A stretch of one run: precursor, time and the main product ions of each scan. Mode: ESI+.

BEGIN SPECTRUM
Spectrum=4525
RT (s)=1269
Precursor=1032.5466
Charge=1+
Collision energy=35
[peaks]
396.4553: 29,
412.3274: 2,
414.4001: 100,
434.9916: 4,
558.5016: 2,
576.4183: 30,
738.4453: 7,
870.3845: 4,
900.4218: 14
END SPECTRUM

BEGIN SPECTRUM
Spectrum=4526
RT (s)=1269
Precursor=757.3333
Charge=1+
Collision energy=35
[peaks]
232.9025: 3,
292.0843: 4,
344.3596: 2,
360.9612: 2,
368.0740: 2,
435.4265: 3,
461.0460: 2,
495.1423: 8,
502.2195: 6,
506.3221: 6,
507.3219: 3,
526.2504: 5,
528.2422: 4,
531.3989: 6,
549.1285: 2,
551.6862: 3,
562.6063: 2,
563.5329: 4,
564.8232: 5,
595.0512: 4,
623.3331: 5,
627.9872: 6,
666.7899: 7,
668.5606: 2,
682.1454: 10,
713.0634: 6,
720.6741: 9,
721.4769: 2,
725.4473: 9,
738.4373: 100,
739.4245: 57
END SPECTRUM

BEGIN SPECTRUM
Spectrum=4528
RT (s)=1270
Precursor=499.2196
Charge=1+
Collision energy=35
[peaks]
172.1992: 7,
211.0493: 8,
233.1751: 14,
244.2763: 5,
252.2522: 9,
257.9794: 11,
274.1877: 10,
275.2516: 17,
287.1846: 12,
291.2912: 6,
292.0024: 7,
336.9452: 26,
345.3114: 6,
350.1734: 6,
356.0670: 9,
360.2081: 10,
370.3748: 8,
378.3762: 7,
394.2644: 10,
407.0871: 6,
412.4017: 42,
418.0796: 6,
422.8828: 6,
424.3297: 23,
431.0719: 12,
433.3903: 71,
452.7888: 14,
454.6869: 20,
455.4752: 19,
463.1622: 29,
464.2715: 6,
466.5278: 16,
467.4568: 14,
481.2818: 100,
487.2891: 25,
490.1474: 17
END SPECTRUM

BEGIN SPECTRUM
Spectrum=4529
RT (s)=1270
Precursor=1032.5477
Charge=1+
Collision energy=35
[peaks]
368.2021: 3,
378.2988: 3,
386.3649: 4,
396.3420: 31,
414.3103: 100,
435.1068: 2,
576.3932: 32,
738.4062: 7,
870.7211: 3,
900.4304: 19
END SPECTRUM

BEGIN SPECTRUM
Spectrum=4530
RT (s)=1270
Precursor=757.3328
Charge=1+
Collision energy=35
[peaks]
252.2691: 7,
268.1723: 9,
291.2936: 6,
317.3589: 5,
350.2618: 5,
359.9078: 7,
361.1918: 8,
367.4002: 7,
397.2213: 6,
465.2098: 10,
484.7861: 5,
489.2663: 12,
508.3445: 7,
523.4369: 5,
533.2998: 8,
543.9147: 22,
547.3904: 15,
565.2533: 7,
577.5137: 19,
587.3115: 6,
601.9597: 5,
610.5749: 6,
626.1657: 6,
652.2382: 9,
676.2962: 12,
680.2584: 34,
682.7170: 16,
685.9074: 28,
696.6393: 6,
697.6120: 8,
713.2405: 7,
720.4066: 23,
721.3917: 39,
738.4039: 100,
739.4083: 83,
741.1903: 7
END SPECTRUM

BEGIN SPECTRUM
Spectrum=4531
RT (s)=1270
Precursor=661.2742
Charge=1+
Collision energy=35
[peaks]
305.0151: 16,
327.2874: 8,
330.3973: 9,
367.8956: 13,
375.1867: 7,
386.2024: 10,
413.2742: 8,
414.9323: 13,
430.0203: 7,
442.3644: 11,
454.7968: 15,
462.2629: 11,
465.4362: 11,
474.3480: 17,
478.9315: 22,
481.1688: 8,
489.9045: 7,
499.1675: 8,
517.5331: 7,
524.2624: 49,
538.5321: 13,
543.0563: 9,
548.6199: 15,
597.5360: 20,
611.1149: 24,
611.8715: 28,
615.0162: 9,
617.3182: 41,
625.0817: 22,
628.6891: 10,
629.3441: 37,
633.9090: 16,
635.6970: 11,
638.9672: 11,
643.2442: 100,
644.4459: 61
END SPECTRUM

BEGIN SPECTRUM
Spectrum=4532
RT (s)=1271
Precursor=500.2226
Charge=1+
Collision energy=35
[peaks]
198.0222: 17,
199.1875: 22,
202.2162: 29,
215.2198: 13,
235.9859: 21,
274.2911: 20,
302.0079: 38,
312.1742: 19,
320.1662: 19,
325.1394: 15,
337.8681: 73,
339.2476: 17,
340.4087: 16,
341.1295: 14,
347.2127: 13,
363.4151: 15,
366.1768: 30,
369.0970: 48,
376.7437: 15,
403.0374: 100,
431.4384: 17,
433.8748: 64,
440.0617: 41,
445.4500: 20,
452.8500: 39,
454.2692: 28,
456.2014: 26,
460.9575: 23,
463.6605: 46,
477.4823: 24,
480.3371: 30,
482.2354: 95,
483.2581: 23,
483.8753: 41,
490.9048: 59,
492.4011: 17
END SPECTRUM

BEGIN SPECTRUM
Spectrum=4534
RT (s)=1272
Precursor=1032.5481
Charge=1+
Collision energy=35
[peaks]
368.3422: 2,
386.0741: 2,
396.3482: 31,
414.3182: 100,
435.1601: 5,
558.5131: 3,
576.4781: 41,
738.4994: 4,
870.3993: 2,
900.4714: 11
END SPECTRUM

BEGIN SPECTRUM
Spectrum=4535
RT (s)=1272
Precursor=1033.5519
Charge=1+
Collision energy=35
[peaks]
379.4323: 3,
388.3740: 2,
396.3593: 41,
397.3588: 29,
399.8640: 2,
414.3456: 100,
415.3860: 83,
435.2839: 2,
436.2550: 6,
558.3807: 4,
559.3984: 2,
576.4620: 35,
577.5265: 51,
738.4351: 2,
739.3921: 3,
900.3589: 4,
900.9731: 3,
901.6078: 12,
1015.4274: 3
END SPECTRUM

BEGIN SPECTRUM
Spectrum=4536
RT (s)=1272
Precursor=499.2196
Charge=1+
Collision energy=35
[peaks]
162.9765: 21,
201.1638: 19,
253.9711: 11,
276.1852: 12,
284.0995: 17,
300.9619: 36,
305.0995: 28,
319.1675: 13,
322.2506: 12,
327.2594: 11,
335.0160: 13,
337.2463: 88,
351.3257: 15,
361.1851: 20,
367.0963: 14,
371.2083: 15,
384.8798: 22,
400.4341: 12,
412.3298: 46,
413.3481: 17,
422.1143: 18,
433.2139: 25,
453.1552: 36,
455.3291: 100,
461.8578: 12,
463.0342: 19,
465.1961: 29,
471.1213: 32,
476.0025: 17,
480.6931: 46,
481.3106: 89,
482.3381: 12,
484.4478: 20,
486.5818: 43,
487.7763: 26,
490.0854: 25
END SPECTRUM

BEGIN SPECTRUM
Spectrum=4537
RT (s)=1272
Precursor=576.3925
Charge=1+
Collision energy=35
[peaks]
173.2080: 2,
255.2923: 100,
262.3116: 2,
273.1985: 16,
396.3239: 52,
413.0732: 2,
414.3465: 76,
435.2991: 11
END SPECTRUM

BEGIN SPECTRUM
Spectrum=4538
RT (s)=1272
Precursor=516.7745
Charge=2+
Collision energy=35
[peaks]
179.2968: 12,
189.2394: 41,
249.2299: 35,
249.8954: 15,
268.1871: 19,
270.2160: 13,
273.9387: 14,
296.0602: 15,
296.8376: 19,
312.1773: 13,
316.4416: 12,
321.7593: 52,
323.3878: 53,
324.0424: 80,
343.0612: 21,
352.1623: 82,
353.8646: 92,
355.2928: 100,
370.6783: 21,
385.3085: 12,
394.2924: 18,
395.3598: 22,
421.2494: 29,
429.4606: 12,
451.6705: 51,
456.0113: 54,
468.3758: 12,
479.7388: 29,
485.1705: 26,
489.1333: 20,
495.3882: 35,
498.3227: 80,
499.2050: 97,
500.0486: 75,
556.6982: 15,
587.3901: 21
END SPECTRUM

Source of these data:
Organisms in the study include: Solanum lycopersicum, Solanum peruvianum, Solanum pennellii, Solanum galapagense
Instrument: LTQ-FT (Thermo Fisher Scientific)
Sample: tissue: fruit; organism: Solanum habrochaites; cultivar: LA1777
Dataset: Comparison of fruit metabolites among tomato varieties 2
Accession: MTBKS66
